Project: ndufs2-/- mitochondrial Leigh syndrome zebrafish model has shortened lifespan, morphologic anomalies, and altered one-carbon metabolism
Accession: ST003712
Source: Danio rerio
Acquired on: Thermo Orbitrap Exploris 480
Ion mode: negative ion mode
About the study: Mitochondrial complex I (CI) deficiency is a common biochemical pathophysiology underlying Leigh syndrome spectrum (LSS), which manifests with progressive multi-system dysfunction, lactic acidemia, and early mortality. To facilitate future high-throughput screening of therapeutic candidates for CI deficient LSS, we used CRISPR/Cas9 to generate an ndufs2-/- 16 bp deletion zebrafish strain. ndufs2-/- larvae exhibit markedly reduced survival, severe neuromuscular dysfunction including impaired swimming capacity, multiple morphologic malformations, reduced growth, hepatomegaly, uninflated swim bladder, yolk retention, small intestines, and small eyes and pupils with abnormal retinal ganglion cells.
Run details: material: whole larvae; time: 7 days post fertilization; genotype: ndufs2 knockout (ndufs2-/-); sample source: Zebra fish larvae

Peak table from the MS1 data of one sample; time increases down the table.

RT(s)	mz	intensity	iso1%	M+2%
503	257.051	6.8e5	-	-
503	331.163	6.2e5	19	-
503	176.045	5.7e5	-	-
503	265.148	5.7e5	-	-
503	352.099	5.5e5	-	-
503	534.169	4.0e5	-	-
503	98.025	3.8e5	-	-
503	268.087	3.1e5	-	-
503	133.039	2.5e5	-	-
503	250.040	2.5e5	-	-
503	710.224	2.2e5	-	-
503	785.132	2.0e5	-	-
503	273.025	1.9e5	-	-
503	565.113	1.8e5	-	-
503	341.074	1.6e5	-	-
504	428.027	1.7e6	12	-
504	663.156	1.2e6	21	-
504	571.121	7.9e5	37	-
504	587.095	6.4e5	-	-
504	547.122	6.4e5	21	17
504	143.035	4.2e5	-	-
504	549.139	3.1e5	-	-
504	96.009	2.7e5	-	-
504	754.188	2.5e5	-	-
504	347.007	2.4e5	-	-
504	770.162	2.4e5	-	-
504	323.029	2.0e5	-	-
504	685.138	2.0e5	-	-
504	311.169	1.6e5	-	-
504	304.079	1.6e5	-	-
506	487.101	1.1e6	-	-
506	287.040	7.5e5	-	-
506	188.963	6.3e5	-	-
506	164.012	5.7e5	-	-
506	274.105	5.3e5	-	-
506	275.089	5.3e5	-	-
506	259.058	5.1e5	-	-
506	263.010	4.7e5	-	-
506	266.941	3.6e5	-	-
506	487.049	3.1e5	-	-
506	283.105	2.5e5	-	-
506	325.185	2.3e5	-	-
506	429.059	2.2e5	-	-
506	257.240	2.1e5	-	-
506	367.075	1.9e5	-	-
506	769.159	1.8e5	-	-
506	144.031	1.7e5	-	-
506	861.193	1.6e5	-	-
506	356.999	1.6e5	-	-
506	523.033	1.5e5	-	-
507	471.075	8.7e5	-	-
507	309.022	3.5e5	-	-
507	309.077	2.5e5	-	-
507	260.024	2.0e5	-	-
507	251.079	1.5e5	-	-
507	685.087	1.5e5	-	-
507	356.122	1.5e5	-	-
508	229.083	5.6e5	-	-
508	364.111	4.0e5	-	-
508	344.006	3.5e5	-	-
508	187.073	2.4e5	-	-
508	355.042	1.7e5	-	-
508	166.055	1.6e5	-	-
508	351.013	1.6e5	-	-
508	213.017	1.5e5	-	-
510	217.083	1.5e6	13	-
510	145.051	1.1e6	-	-
510	173.046	9.8e5	-	-
510	170.046	9.5e5	-	-
510	144.067	4.7e5	-	-
510	1152.480	3.0e5	-	-
510	192.023	2.4e5	-	-
510	175.061	2.3e5	-	-
510	283.269	2.0e5	-	-
510	203.059	1.6e5	-	-
511	247.094	1.5e6	8	-
511	243.063	6.2e5	-	-
511	99.045	5.9e5	-	-
511	313.053	4.1e5	-	-
511	338.049	3.2e5	-	-
511	417.323	1.7e5	-	-
513	269.090	1.6e6	13	-
513	174.041	1.0e6	-	-
513	258.039	9.4e5	-	-
513	183.016	8.7e5	-	-
513	276.109	6.2e5	-	-
513	316.067	2.7e5	-	-
513	476.082	2.5e5	-	-
513	208.029	1.8e5	-	-
513	387.118	1.7e5	-	-
514	313.081	2.0e6	10	9
514	300.050	1.8e6	-	-
514	204.052	1.6e6	-	-
514	303.013	9.4e5	-	-
514	438.126	7.3e5	18	-
514	241.060	7.2e5	-	-
514	281.045	5.2e5	-	-
514	200.057	4.9e5	-	-
514	189.041	4.7e5	-	-
514	460.109	4.4e5	-	-
514	343.995	4.3e5	-	-
514	213.125	4.1e5	-	-
514	1047.161	3.0e5	-	-
514	323.079	2.9e5	-	-
514	458.192	2.7e5	-	-
514	595.222	1.8e5	-	-
514	1151.878	1.5e5	-	-
514	157.015	1.5e5	-	-
516	147.030	1.5e6	-	-
516	222.015	7.8e5	-	-
516	231.135	7.5e5	-	-
516	233.078	5.3e5	-	-
516	454.101	4.0e5	-	-
516	211.040	3.9e5	-	-
516	217.990	3.8e5	-	-
516	318.987	3.4e5	-	-
516	237.989	3.1e5	-	-
516	573.240	3.1e5	-	-
516	258.099	2.8e5	-	-
516	209.031	2.7e5	-	-
516	142.016	2.4e5	-	-
516	551.258	2.1e5	-	-
516	199.171	2.1e5	-	-
516	215.033	2.0e5	-	-
516	579.146	1.9e5	-	-
516	196.098	1.9e5	-	-
516	279.097	1.6e5	-	-
516	491.015	1.5e5	-	-
517	114.020	1.0e6	-	-
517	334.008	7.9e5	-	-
517	87.045	6.7e5	-	-
517	275.130	6.7e5	-	-
517	275.129	6.6e5	-	-
517	959.896	5.7e5	-	-
517	237.055	5.5e5	-	-
517	1152.178	4.3e5	-	-
517	485.095	4.2e5	-	-
517	455.125	3.5e5	-	-
517	253.050	2.8e5	-	-
517	349.982	2.0e5	-	-
517	340.998	1.7e5	-	-
518	312.026	1.4e6	-	-
518	469.121	8.8e5	-	-
518	222.062	8.3e5	-	-
518	960.231	4.2e5	-	-
518	248.984	3.7e5	-	-
518	960.063	3.1e5	-	-
518	253.010	2.8e5	-	-
518	185.057	2.1e5	-	-
518	301.053	1.7e5	-	-
518	398.131	1.6e5	-	-
518	273.157	1.4e5	-	-
520	365.002	1.0e6	-	-
520	1047.343	6.9e5	-	-
520	1152.379	5.3e5	-	-
520	250.059	4.3e5	-	-
520	372.047	3.4e5	-	-
520	1152.580	2.9e5	-	-
521	192.018	2.2e6	-	-
521	156.031	2.1e6	-	-
521	558.065	4.9e5	-	-
521	1152.078	4.7e5	-	-
521	272.955	3.4e5	-	-
521	180.060	3.3e5	-	-
521	315.042	3.2e5	-	-
521	191.056	3.1e5	-	-
521	404.025	3.0e5	-	-
521	363.034	2.7e5	-	-
521	285.271	2.7e5	-	-
523	250.973	1.8e6	-	-
523	486.161	1.4e6	-	-
523	115.004	1.3e6	-	-
523	593.079	1.2e6	-	-
523	196.023	5.2e5	-	-
523	633.100	3.6e5	-	-
523	411.069	3.5e5	-	-
523	373.030	3.2e5	-	-
523	349.089	2.4e5	-	-
523	402.073	1.7e5	-	-
523	153.020	1.5e5	-	-
524	175.038	1.5e6	11	-
524	385.077	1.3e6	-	-
524	773.121	8.0e5	-	-
524	984.157	5.5e5	-	-
524	1047.526	4.4e5	-	-
524	131.055	2.4e5	-	-
525	351.048	1.5e6	-	-
525	302.534	1.3e6	-	-
525	219.979	1.1e6	-	-
525	562.084	9.9e5	-	-
525	422.062	9.5e5	-	-
525	174.046	7.9e5	-	-
525	311.977	7.9e5	-	-
525	200.948	7.0e5	-	-
525	382.551	6.2e5	31	-
525	403.054	4.7e5	-	-
525	298.024	3.7e5	-	-
525	1152.278	3.7e5	-	-
525	288.006	3.6e5	-	-
525	804.115	3.5e5	-	-
525	174.049	3.5e5	-	-
525	174.035	3.2e5	-	-
525	913.647	2.9e5	-	-
525	179.014	2.8e5	-	-
525	1092.129	2.4e5	-	-
525	292.020	2.4e5	-	-
525	604.131	2.3e5	-	-
525	80.963	2.3e5	-	-
525	270.253	1.6e5	-	-
525	174.008	1.5e5	-	-
525	914.149	1.5e5	-	-
527	501.031	1.7e6	-	-
527	443.047	1.4e6	-	-
527	211.026	1.4e6	-	-
527	948.655	1.3e6	-	-
527	158.926	1.3e6	-	-
527	247.985	1.2e6	-	-
527	654.083	1.2e6	11	-
527	323.029	1.2e6	14	-
527	865.119	1.1e6	20	-
527	670.057	5.5e5	-	-
527	251.024	5.4e5	-	-
527	1159.691	5.4e5	89	-
527	1054.674	5.2e5	127	-
527	881.093	4.7e5	-	-
527	271.985	4.6e5	-	-
527	459.021	4.6e5	-	-
527	1076.155	4.1e5	-	-
527	300.084	3.9e5	-	-
527	766.109	3.8e5	-	-
527	949.156	3.7e5	-	-
527	327.951	3.7e5	-	-
527	222.045	2.9e5	-	-
527	614.090	2.9e5	-	-
527	1019.666	2.5e5	-	-
527	523.013	2.2e5	-	-
527	93.683	2.1e5	-	-
527	243.099	1.9e5	-	-
528	261.110	8.4e5	-	-
528	222.064	6.2e5	-	-
528	356.993	5.1e5	-	-
528	606.058	5.0e5	-	-
528	960.147	4.3e5	-	-
528	354.994	4.2e5	-	-
528	210.033	4.2e5	-	-
528	187.025	3.2e5	-	-
528	1028.147	2.9e5	-	-
528	243.028	2.6e5	-	-
528	157.062	2.5e5	-	-
528	261.029	2.3e5	-	-
528	212.093	2.3e5	-	-
528	843.639	1.9e5	-	-
528	221.025	1.9e5	-	-
528	268.050	1.7e5	-	-
528	114.937	1.5e5	-	-
530	117.020	1.6e6	-	-
530	333.060	1.4e6	11	-
530	159.030	1.4e6	-	-
530	168.991	1.4e6	-	-
530	270.031	9.9e5	-	-
530	210.032	9.0e5	-	-
530	352.997	7.9e5	-	-
530	432.097	5.9e5	-	-
530	817.112	4.6e5	28	-
530	274.141	4.5e5	-	-
530	380.027	3.4e5	-	-
530	824.177	2.9e5	-	-
530	248.078	2.5e5	-	-
530	102.970	2.3e5	-	-
530	108.021	2.0e5	-	-
530	606.096	2.0e5	-	-
530	221.031	1.4e5	-	-
531	202.036	1.2e6	-	-
531	322.045	1.1e6	-	-
531	260.126	4.7e5	-	-
531	606.091	4.6e5	-	-
531	1151.979	3.2e5	81	-
531	886.057	3.2e5	-	-
531	644.031	2.2e5	-	-
531	226.778	2.1e5	-	-
531	110.036	2.0e5	-	-
533	224.024	2.1e6	5	-
533	344.039	1.9e6	11	-
533	203.068	1.3e6	-	-
533	558.077	1.2e6	-	-
533	281.046	9.8e5	-	-
533	628.058	6.5e5	19	-
533	839.094	3.6e5	-	-
533	960.315	3.2e5	-	-
533	243.043	2.6e5	-	-
533	257.240	2.3e5	-	-
533	207.051	1.7e5	-	-
534	229.012	1.9e6	-	-
534	118.051	1.5e6	-	-
534	519.042	1.2e6	-	-
534	85.030	7.0e5	-	-
534	235.076	6.7e5	-	-
534	260.089	3.6e5	-	-
534	348.038	3.1e5	-	-
534	342.071	3.0e5	-	-
534	488.147	2.9e5	-	-
534	252.019	2.9e5	-	-
534	1152.079	2.6e5	-	-
534	116.026	2.5e5	-	-
534	254.035	1.8e5	-	-
535	174.947	2.1e6	-	-
535	445.018	1.8e6	12	-
535	319.038	1.1e6	-	-
535	265.149	8.8e5	-	-
535	272.018	8.1e5	-	-
535	193.036	7.0e5	-	-
535	329.988	6.5e5	-	-
535	726.035	4.5e5	-	-
535	1047.434	4.0e5	-	-
535	231.028	3.8e5	-	-
535	345.962	2.4e5	-	-
535	318.095	2.2e5	-	-
535	427.007	2.0e5	-	-
535	137.025	1.9e5	-	-
535	213.186	1.8e5	-	-
535	1047.709	1.7e5	-	-
535	1047.891	1.5e5	-	-
537	405.983	1.9e6	-	-
537	237.989	1.2e6	-	-
537	177.041	9.3e5	-	-
537	266.968	6.4e5	-	-
537	209.013	5.3e5	-	-
537	268.984	5.3e5	-	-
537	427.965	4.6e5	-	-
537	388.066	4.1e5	-	-
537	503.960	4.1e5	-	-
537	959.981	3.1e5	-	-
537	505.119	2.8e5	-	-
537	525.942	2.8e5	-	-
537	214.997	2.3e5	-	-
537	311.169	2.2e5	-	-
537	288.132	2.1e5	-	-
537	362.086	1.8e5	-	-
537	443.939	1.7e5	-	-
537	290.089	1.7e5	-	-
537	623.920	1.6e5	-	-
538	112.041	2.2e6	-	-
538	399.047	1.6e6	12	-
538	190.018	1.3e6	-	-
538	166.015	1.3e6	-	-
538	198.918	1.0e6	-	-
538	402.996	7.9e5	-	-
538	132.947	7.6e5	-	-
538	173.010	5.7e5	-	-
538	960.065	5.1e5	-	-
538	246.074	4.9e5	-	-
538	287.996	4.6e5	-	-
538	301.153	3.6e5	-	-
538	348.001	3.2e5	-	-
538	219.063	1.6e5	-	-
538	449.154	1.5e5	-	-
538	318.981	1.5e5	-	-
540	259.023	2.1e6	-	-
540	158.926	1.5e6	-	-
540	145.015	1.3e6	-	-
540	140.918	1.2e6	-	-
540	232.903	9.7e5	-	-
540	326.990	7.2e5	-	-
540	330.880	6.6e5	-	-
540	178.941	5.6e5	-	-
540	390.901	5.2e5	-	-
540	236.903	5.2e5	-	-
540	206.032	4.9e5	-	-
540	428.857	4.6e5	-	-
540	135.945	3.8e5	-	-
540	202.073	3.7e5	-	-
540	398.887	3.4e5	-	-
540	122.025	3.4e5	-	-
540	296.896	2.7e5	-	-
540	308.058	2.1e5	-	-
540	294.928	1.8e5	-	-
540	284.090	1.8e5	-	-
540	508.014	1.7e5	-	-
540	202.933	1.5e5	-	-
541	512.824	2.2e6	-	-
541	175.045	1.9e6	-	-
541	314.906	1.7e6	-	-
541	334.881	1.3e6	-	-
541	178.973	1.2e6	-	-
541	182.013	1.1e6	-	-
541	412.883	1.0e6	-	-
541	162.043	5.4e5	-	-
541	316.870	4.7e5	-	-
541	610.801	4.4e5	-	-
541	436.829	4.3e5	-	-
541	527.906	4.2e5	-	-
541	285.272	3.1e5	-	-
541	134.944	2.1e5	-	-
541	298.859	1.7e5	-	-
541	175.947	1.6e5	-	-
541	427.020	1.5e5	-	-
543	238.895	8.6e5	-	-
543	300.851	5.6e5	-	-
543	189.052	5.0e5	-	-
543	202.874	4.9e5	-	-
